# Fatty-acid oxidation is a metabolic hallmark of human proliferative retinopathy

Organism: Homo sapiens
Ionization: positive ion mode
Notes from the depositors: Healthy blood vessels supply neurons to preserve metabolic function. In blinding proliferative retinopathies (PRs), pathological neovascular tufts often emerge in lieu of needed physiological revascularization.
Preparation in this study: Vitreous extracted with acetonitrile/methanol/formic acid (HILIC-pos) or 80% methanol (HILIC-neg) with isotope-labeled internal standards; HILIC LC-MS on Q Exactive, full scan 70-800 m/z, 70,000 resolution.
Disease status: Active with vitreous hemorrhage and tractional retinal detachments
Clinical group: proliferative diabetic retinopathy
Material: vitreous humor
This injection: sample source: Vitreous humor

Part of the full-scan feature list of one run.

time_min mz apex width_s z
13.09 214.084 1.5e5 17 -
13.10 216.085 8.4e5 50 -
13.10 217.107 7.3e5 2 -
13.10 149.023 6.5e5 15 -
13.11 141.959 1.4e6 11 -
13.11 214.084 1.3e5 8 -
13.14 141.000 1.1e6 17 -
13.21 214.085 1.0e5 3 -
13.24 214.084 1.2e5 12 -
13.27 217.107 6.3e5 3 -
13.29 141.000 1.1e6 6 -
13.30 217.107 6.5e5 6 -
13.31 118.065 6.5e5 46 -
13.32 214.084 1.2e5 7 -
13.33 125.986 1.3e6 12 -
13.40 149.023 6.4e5 17 -
13.41 217.107 6.5e5 3 -
13.41 141.000 1.0e6 7 -
13.44 84.960 3.8e5 69 -
13.44 214.094 1.3e5 10 -
13.47 141.959 1.5e6 3 -
13.51 214.084 1.2e5 10 -
13.52 141.959 1.5e6 6 -
13.54 217.107 7.5e5 10 -
13.54 149.023 6.4e5 14 -
13.60 125.986 1.2e6 9 -
13.60 214.084 1.3e5 12 -
13.67 217.107 6.6e5 5 -
13.68 125.986 1.2e6 6 -
13.71 216.085 8.3e5 19 -
13.71 149.023 6.1e5 16 -
13.76 141.959 1.6e6 13 -
13.76 125.986 1.2e6 3 -
13.81 141.959 1.6e6 5 -
13.81 214.084 1.3e5 13 -
13.83 217.107 7.2e5 14 -
13.86 141.000 1.0e6 20 -
13.88 141.959 1.6e6 6 -
13.89 125.986 1.2e6 7 -
13.91 214.096 1.2e5 6 -
13.93 217.107 6.9e5 2 -
13.95 214.084 1.2e5 7 -
13.99 125.986 1.2e6 2 -
13.99 214.084 1.3e5 14 -
14.01 141.000 1.1e6 4 -
14.01 100.076 4.0e5 85 -
14.08 217.107 7.6e5 8 -
14.11 125.986 1.2e6 8 -
14.19 118.065 6.6e5 35 -
14.19 163.133 4.9e5 500 -
14.20 217.107 7.4e5 6 -
14.23 144.982 7.8e5 63 -
14.27 125.986 1.2e6 10 -
14.29 216.085 8.0e5 14 -
14.29 118.065 6.3e5 5 -
14.31 217.107 7.7e5 6 -
14.31 214.085 1.3e5 23 -
14.37 214.084 1.3e5 12 -
14.37 216.085 8.3e5 18 -
14.37 195.102 2.1e5 270 -
14.39 217.107 6.4e5 3 -
14.40 84.960 3.6e5 28 -
14.46 114.091 7.0e5 45 -
14.48 125.986 1.2e6 6 -
14.50 217.107 7.2e5 9 -
14.58 125.986 1.2e6 4 -
14.59 118.065 6.5e5 18 -
14.63 141.000 1.1e6 46 -
14.63 217.107 7.8e5 9 -
14.63 149.023 6.8e5 44 -
14.63 214.084 1.4e5 20 -
14.70 118.065 6.7e5 15 -
14.71 125.986 1.2e6 10 -
14.74 214.085 1.2e5 17 -
14.76 125.986 1.2e6 2 -
14.77 217.107 7.2e5 3 -
14.78 110.020 1.3e5 83 -
14.82 125.986 1.2e6 4 -
14.86 118.065 6.2e5 4 -
14.87 113.964 3.7e5 137 -
14.89 144.982 8.0e5 35 -
14.91 214.085 1.4e5 18 -
14.93 125.986 1.2e6 5 -
14.93 144.982 8.2e5 2 -
14.93 216.085 8.1e5 24 -
14.93 84.960 3.5e5 7 -
14.94 217.107 7.2e5 14 -
14.96 144.982 7.7e5 3 -
14.96 149.023 6.6e5 19 -
14.98 125.986 1.2e6 7 -
15.05 214.084 1.2e5 23 -
15.07 114.091 7.2e5 72 -
15.08 217.107 7.1e5 3 -
15.08 195.102 1.9e5 15 -
15.09 216.085 8.2e5 12 -
15.12 217.107 6.4e5 2 -
15.15 217.107 6.1e5 2 -
15.22 141.000 1.1e6 20 -
15.22 217.107 6.7e5 5 -
15.30 125.986 1.2e6 3 -
15.31 144.982 8.2e5 51 -
15.32 84.960 3.5e5 18 -
15.32 195.101 1.7e5 9 -
15.41 214.084 1.3e5 11 -
15.43 141.000 1.0e6 10 -
15.48 141.000 1.0e6 4 -
15.53 214.085 1.3e5 11 -
15.55 217.107 6.9e5 11 -
15.57 214.084 1.4e5 17 -
15.59 125.986 1.2e6 2 -
15.64 125.986 1.2e6 6 -
15.72 214.084 1.2e5 10 -
15.73 149.023 6.6e5 50 -
15.73 173.081 1.0e5 26 -
15.73 217.107 6.9e5 13 -
15.80 159.969 3.9e5 194 -
15.80 139.963 1.3e5 177 -
15.81 216.085 8.5e5 39 -
15.81 217.107 7.1e5 3 -
15.85 214.085 1.2e5 13 -
15.86 149.023 5.8e5 2 -
15.90 141.000 1.1e6 26 -
15.98 144.982 8.1e5 10 -
